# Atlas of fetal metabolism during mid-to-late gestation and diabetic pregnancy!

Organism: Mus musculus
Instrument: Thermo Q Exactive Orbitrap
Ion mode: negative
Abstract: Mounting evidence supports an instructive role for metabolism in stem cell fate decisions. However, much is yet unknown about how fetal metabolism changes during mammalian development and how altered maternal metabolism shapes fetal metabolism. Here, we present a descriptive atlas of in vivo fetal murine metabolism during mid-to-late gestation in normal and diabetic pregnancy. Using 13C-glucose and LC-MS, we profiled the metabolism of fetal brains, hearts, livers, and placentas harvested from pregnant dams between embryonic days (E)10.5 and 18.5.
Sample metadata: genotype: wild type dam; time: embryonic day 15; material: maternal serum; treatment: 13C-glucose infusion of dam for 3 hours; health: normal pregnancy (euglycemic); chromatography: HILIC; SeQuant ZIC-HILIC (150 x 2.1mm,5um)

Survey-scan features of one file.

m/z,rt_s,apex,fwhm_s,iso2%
293.1746,134,4.9e4,264,-
135.0645,134,3.7e4,24,-
173.9854,137,1.0e5,24,-
200.0372,137,9.3e4,31,-
172.9631,137,7.3e4,19,-
139.0053,137,6.5e4,31,-
183.0304,137,6.4e4,12,-
184.9865,137,4.7e4,222,-
335.1849,137,3.1e4,34,-
188.0337,140,1.9e5,40,-
103.0748,140,1.8e5,36,-
192.9891,140,1.3e5,34,-
182.9539,140,9.1e4,30,-
381.2266,140,4.7e4,49,-
229.1433,140,4.0e4,74,-
217.0704,140,3.7e4,65,-
206.1382,143,1.2e5,40,-
337.2006,143,6.7e4,43,-
98.0231,143,6.3e4,125,-
134.0594,143,4.1e4,37,-
227.1023,143,3.3e4,47,-
277.0586,146,8.4e4,22,-
138.0180,146,7.4e4,109,-
415.0798,146,7.0e4,18,-
337.0372,146,6.9e4,31,-
247.0269,146,4.8e4,25,-
279.0557,146,3.9e4,19,-
74.0232,146,3.4e4,44,-
175.0959,146,2.7e4,62,-
241.0817,150,2.8e5,31,-
133.0853,150,2.3e5,31,-
263.0583,150,1.5e5,47,-
99.0071,150,1.2e5,43,-
182.9961,150,5.2e4,34,-
304.0770,150,5.2e4,31,-
116.9268,150,5.1e4,112,-
121.0391,153,4.0e5,31,-
217.0161,153,1.8e5,28,-
98.9541,153,1.1e5,22,-
146.0265,153,1.1e5,44,-
182.9540,153,9.8e4,22,-
131.0333,153,7.6e4,68,-
182.9287,153,5.2e4,15,-
275.1023,153,3.5e4,37,-
184.9509,153,3.4e4,27,-
174.0215,153,3.1e4,44,-
144.9528,153,2.9e4,22,-
142.9558,156,9.4e4,25,-
280.1431,156,8.2e4,16,-
173.0438,156,5.3e4,150,-
182.9469,156,4.4e4,47,-
280.2973,156,3.7e4,25,-
160.0422,156,3.7e4,40,-
242.9815,156,3.3e4,31,-
361.0444,156,2.5e4,47,-
144.0649,159,2.8e5,50,-
188.0701,159,1.6e5,40,-
186.0755,159,1.4e5,50,-
229.1180,159,5.9e4,53,-
182.9437,159,3.2e4,22,-
194.0112,159,2.5e4,28,-
174.1120,159,2.1e4,22,-
144.0108,162,4.6e4,44,-
182.9802,162,4.0e4,25,-
191.0809,162,3.8e4,44,-
114.0544,162,2.5e4,104,-
87.0525,162,2.4e4,28,-
367.0799,165,2.3e5,22,-
124.9523,165,4.9e4,25,-
125.9892,165,4.0e4,28,-
168.0288,165,3.9e4,44,-
224.0315,165,3.6e4,31,-
199.0167,165,2.6e4,22,-
161.0804,165,2.6e4,44,-
243.1337,165,2.0e4,72,-
137.0339,168,2.2e5,41,-
231.0761,168,1.5e5,44,-
96.9585,168,1.3e5,28,-
298.9552,168,8.1e4,47,-
113.0340,168,7.6e4,31,-
336.0777,168,6.1e4,28,-
116.9579,168,5.9e4,267,-
275.0486,168,2.6e4,22,-
177.0212,171,1.1e5,35,-
182.9546,171,1.0e5,47,-
188.0008,171,8.9e4,25,-
138.0543,171,7.9e4,44,-
125.0264,171,6.1e4,28,-
151.0054,171,5.7e4,41,-
188.9378,171,4.1e4,120,-
164.9821,171,3.9e4,31,-
169.0161,171,3.6e4,31,-
184.9509,171,3.6e4,50,-
194.0440,171,3.3e4,25,-
339.2158,171,2.9e4,44,-
413.1369,171,2.7e4,31,-
168.9979,171,2.1e4,32,-
160.9477,171,1.9e4,85,-
119.0697,175,1.7e5,50,-
199.0596,175,1.1e5,25,-
155.0697,175,9.7e4,22,-
154.0619,175,5.5e4,19,-
151.0148,175,3.1e4,38,-
138.9398,175,2.1e4,85,-
248.1127,175,1.7e4,44,-
353.0644,178,1.7e5,25,-
122.9659,178,7.6e4,132,-
232.1177,178,4.0e4,53,-
255.0873,178,3.6e4,44,-
152.0447,178,3.5e4,44,-
100.0210,178,3.4e4,50,-
283.0811,178,3.3e4,56,-
213.0107,178,3.0e4,50,-
284.0875,178,2.4e4,44,-
140.9764,178,2.3e4,70,-
126.0543,178,2.0e4,79,-
114.0181,178,1.9e4,25,-
227.0659,181,1.2e5,31,-
167.0444,181,5.2e4,50,-
290.0618,181,3.0e4,31,-
210.0428,181,2.5e4,28,-
197.9618,184,3.9e4,22,-
153.0306,184,3.7e4,41,-
149.0452,184,2.5e4,19,-
213.1846,184,2.4e4,57,-
152.0006,184,2.1e4,22,-
312.1707,184,2.0e4,15,-
269.2110,184,1.7e4,31,-
227.9958,187,6.7e4,31,-
415.1523,187,6.2e4,34,-
217.0023,187,5.3e4,41,-
203.0006,187,5.1e4,25,-
344.1000,187,5.0e4,25,-
172.0600,187,4.5e4,60,-
432.1390,187,3.8e4,25,-
252.0863,187,3.8e4,44,-
353.1954,187,3.7e4,60,-
280.1362,187,3.2e4,41,-
186.0546,187,2.8e4,44,-
215.0459,187,2.0e4,50,-
244.0579,187,1.8e4,25,-
226.0471,190,1.0e5,34,-
233.0112,190,7.1e4,41,-
184.9664,190,6.5e4,107,-
158.0595,190,3.0e4,44,-
203.9872,190,2.6e4,38,-
215.1022,193,9.4e4,47,-
136.9897,193,6.0e4,31,-
186.0390,193,4.5e4,31,-
163.0699,193,1.8e4,25,-
410.0402,193,1.7e4,44,-
243.0861,193,1.5e4,13,-
207.0859,196,2.0e5,41,-
298.9121,196,5.6e4,98,-
378.0301,196,4.7e4,31,-
290.0279,196,2.7e4,94,-
281.0976,196,2.7e4,25,-
111.0071,196,2.5e4,66,-
138.9859,196,2.2e4,92,-
134.0456,196,2.1e4,91,-
181.0853,196,1.9e4,47,-
208.9333,196,1.8e4,22,-
297.9157,196,1.7e4,47,-
390.1210,196,1.7e4,16,-
107.0486,200,7.2e4,35,-
392.0666,200,3.1e4,22,-
188.0549,200,3.0e4,135,-
184.8951,200,2.8e4,28,-
195.0318,200,2.6e4,38,-
204.9118,200,2.3e4,91,-
133.0506,200,2.2e4,60,-
338.0868,200,1.9e4,38,-
194.9385,200,1.7e4,41,-
201.0155,200,1.6e4,22,-
352.9984,200,1.5e4,16,-
132.0108,203,1.7e5,35,-
200.0009,203,4.3e4,35,-
240.0839,203,2.9e4,34,-
257.0765,203,2.3e4,22,-
322.0755,203,2.1e4,28,-
86.0231,203,1.9e4,38,-
400.0523,203,1.8e4,19,-
312.0098,203,1.7e4,44,-
228.9305,203,1.5e4,16,-
90.0172,206,3.3e5,38,-
276.9303,206,6.8e4,161,-
233.9829,206,6.8e4,19,-
423.0884,206,6.4e4,16,-
220.9348,206,4.1e4,104,-
385.9657,206,3.5e4,16,-
440.0748,206,3.3e4,12,-
194.9044,206,3.2e4,44,-
470.0065,206,1.9e4,57,-
411.0876,206,1.8e4,25,-
358.8787,206,1.8e4,41,-
128.9402,206,1.6e4,16,-
73.0279,209,3.9e5,38,-
177.0389,209,6.7e4,44,-
221.0288,209,5.9e4,38,-
171.0759,209,4.6e4,73,-
